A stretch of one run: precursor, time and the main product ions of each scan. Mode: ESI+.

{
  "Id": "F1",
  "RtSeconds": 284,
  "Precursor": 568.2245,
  "peaks": [[546.2095, 23], [545.2081, 100], [528.2055, 18], [527.1979, 61], [510.1922, 6], [509.1933, 11], [465.2521, 12], [447.2443, 13], [429.2343, 23], [412.2221, 13], [411.2214, 49], [394.2131, 7], [393.2127, 28], [373.2722, 6]]
}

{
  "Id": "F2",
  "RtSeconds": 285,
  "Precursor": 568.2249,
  "peaks": [[547.2083, 7], [546.2123, 21], [545.2101, 100], [528.2018, 13], [527.1998, 55], [509.1859, 12], [448.2444, 5], [447.2440, 16], [430.2381, 7], [429.2311, 22], [412.2232, 8], [411.2215, 27], [394.2169, 5], [393.2111, 23]]
}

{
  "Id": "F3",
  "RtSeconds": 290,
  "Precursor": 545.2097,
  "peaks": [[545.2098, 61], [527.2003, 47], [447.2421, 24], [431.3062, 20], [430.3105, 40], [430.2349, 32], [429.2978, 100], [412.2960, 20], [411.2953, 23], [393.2200, 21], [358.1754, 20], [355.2707, 26], [353.2446, 23], [174.1340, 20]]
}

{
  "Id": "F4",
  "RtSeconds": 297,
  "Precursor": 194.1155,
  "peaks": [[194.1175, 100], [177.1146, 11], [171.0860, 11], [162.9696, 5], [135.0397, 8], [131.0874, 7], [120.0863, 8], [120.0772, 7], [81.0681, 8], [79.0520, 10]]
}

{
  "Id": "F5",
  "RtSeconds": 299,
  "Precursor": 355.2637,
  "peaks": [[353.2411, 100], [336.1903, 11], [335.2439, 12], [319.2040, 18], [300.2040, 11], [239.1801, 13], [200.2043, 17], [175.1478, 11], [161.1329, 21], [145.1005, 13], [142.0802, 17], [133.1030, 12], [119.0790, 13], [95.0817, 15]]
}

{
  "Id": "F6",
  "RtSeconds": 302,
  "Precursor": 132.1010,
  "peaks": [[132.1012, 91], [110.9682, 5], [86.0955, 100]]
}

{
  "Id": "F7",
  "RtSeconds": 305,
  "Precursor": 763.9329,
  "peaks": [[762.3854, 26], [760.4161, 25], [631.3417, 26], [472.2898, 25], [413.2360, 47], [373.2787, 100], [355.2707, 62], [355.2376, 32], [337.2477, 33], [319.2245, 31], [300.1619, 47], [229.1159, 47], [215.1795, 24], [201.1380, 24]]
}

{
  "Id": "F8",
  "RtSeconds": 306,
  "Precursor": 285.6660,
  "peaks": [[272.1550, 16], [260.1461, 29], [251.1411, 51], [242.1374, 33], [236.1409, 11], [234.1316, 9], [233.1311, 55], [224.1249, 100], [215.1207, 50], [206.1139, 25], [191.1017, 15], [185.0892, 15], [180.0973, 11], [93.0681, 9]]
}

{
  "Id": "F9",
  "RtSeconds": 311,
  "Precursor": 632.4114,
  "peaks": [[632.4144, 83], [630.3529, 16], [630.3055, 13], [466.2517, 20], [465.2524, 73], [448.2416, 19], [447.2391, 52], [429.2294, 33], [411.2239, 17], [374.2790, 20], [373.2735, 39], [356.2620, 20], [355.2651, 100], [315.1706, 12]]
}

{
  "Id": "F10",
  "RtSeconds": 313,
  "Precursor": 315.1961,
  "peaks": [[315.1974, 65], [297.1855, 15], [279.1773, 16], [270.1973, 11], [269.1897, 100], [251.1825, 39], [223.1476, 9], [195.1177, 51], [187.1154, 8], [183.1154, 14], [175.1126, 16], [172.1303, 12], [169.1044, 12], [167.0876, 12]]
}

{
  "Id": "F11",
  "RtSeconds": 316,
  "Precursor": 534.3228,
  "peaks": [[534.3219, 100], [531.3652, 4], [531.2910, 3], [516.3010, 3], [466.2561, 3], [465.2514, 6], [447.2455, 4], [391.2858, 3], [373.2693, 3], [311.2084, 2], [172.1158, 4], [155.0883, 3], [143.0339, 5], [133.0998, 3]]
}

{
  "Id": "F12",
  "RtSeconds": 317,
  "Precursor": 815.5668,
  "peaks": [[815.5637, 12], [408.2842, 17], [407.2803, 73], [391.2858, 21], [390.2728, 13], [389.2702, 52], [374.2785, 21], [373.2741, 100], [371.2591, 48], [356.2676, 19], [355.2642, 64], [354.2513, 21], [353.2481, 70], [335.2387, 16]]
}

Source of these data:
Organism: Mus musculus
Instrument: maXis
Preparation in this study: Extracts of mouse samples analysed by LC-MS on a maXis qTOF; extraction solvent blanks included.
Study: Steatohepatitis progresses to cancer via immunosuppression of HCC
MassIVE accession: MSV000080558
